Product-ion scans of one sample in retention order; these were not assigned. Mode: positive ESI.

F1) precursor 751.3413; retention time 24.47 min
peakList:
  147.0210: 10
  184.0811: 100
  185.1220: 11
  330.1541: 5
  400.9111: 5
  568.5760: 96
  568.9871: 7
  692.2141: 6
  692.5610: 53
  693.2420: 11

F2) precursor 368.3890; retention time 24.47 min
peakList:
  71.0530: 10
  72.0360: 10
  109.8720: 68
  135.8960: 100
  137.9870: 16

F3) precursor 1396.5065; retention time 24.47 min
peakList:
  460.7361: 40
  546.5571: 28
  572.9500: 66
  587.9050: 30
  614.9611: 100
  645.9060: 46
  646.9710: 93
  672.8431: 25
  673.9880: 97
  1166.3190: 30

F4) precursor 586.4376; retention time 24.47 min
peakList:
  418.2640: 12
  474.2900: 100
  530.4360: 69

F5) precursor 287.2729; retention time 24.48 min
peakList:
  81.0201: 58
  95.1340: 88
  107.0680: 43
  109.1190: 58
  121.1320: 45
  133.0381: 61
  135.1380: 82
  147.0851: 68
  161.1190: 63
  175.1570: 100

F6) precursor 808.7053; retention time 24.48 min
peakList:
  95.8880: 49
  97.9710: 91
  127.9000: 100
  182.8480: 99
  478.4130: 33
  496.3800: 67
  504.4040: 55
  522.3840: 95
  526.3960: 51
  625.6390: 40

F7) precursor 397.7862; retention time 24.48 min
peakList:
  86.0570: 9
  125.0190: 4
  184.1120: 100
  264.2870: 19
  355.9951: 15
  357.9330: 4
  369.3830: 5
  369.7711: 18

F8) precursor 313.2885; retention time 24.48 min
peakList:
  55.0141: 49
  57.0510: 9
  81.0650: 27
  91.0530: 100
  92.0270: 59
  98.9550: 6
  149.0170: 48
  149.9561: 34
  225.0830: 52
  225.9740: 6

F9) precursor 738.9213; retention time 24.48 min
peakList:
  120.0440: 5
  182.9750: 100
  185.9520: 7
  264.3020: 54
  537.6230: 33
  555.6030: 6
  661.6160: 9
  720.7181: 27

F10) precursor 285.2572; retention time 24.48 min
peakList:
  57.0150: 100
  80.9501: 33
  83.0471: 36
  95.0471: 50
  109.0540: 54
  110.1011: 37
  121.0770: 60
  123.0741: 34
  176.1050: 43
  268.1950: 42

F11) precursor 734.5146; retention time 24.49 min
peakList:
  86.0891: 4
  184.0231: 100
  185.0421: 37
  186.1100: 24

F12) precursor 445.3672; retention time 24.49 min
peakList:
  72.9851: 25
  91.0500: 28
  99.0881: 100
  149.0540: 23
  167.0180: 25
  203.0681: 79
  204.0831: 67
  342.0330: 25
  358.9720: 36
  359.9961: 100

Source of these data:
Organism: Homo sapiens
Mass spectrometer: Orbitrap Eclipse
Preparation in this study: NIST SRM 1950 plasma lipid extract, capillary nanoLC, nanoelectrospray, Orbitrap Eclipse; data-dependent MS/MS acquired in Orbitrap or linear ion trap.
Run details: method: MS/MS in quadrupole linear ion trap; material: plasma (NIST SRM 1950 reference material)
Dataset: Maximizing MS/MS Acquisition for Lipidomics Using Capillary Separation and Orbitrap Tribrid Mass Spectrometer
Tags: lipidomics, nanoLC, tribrid instrument
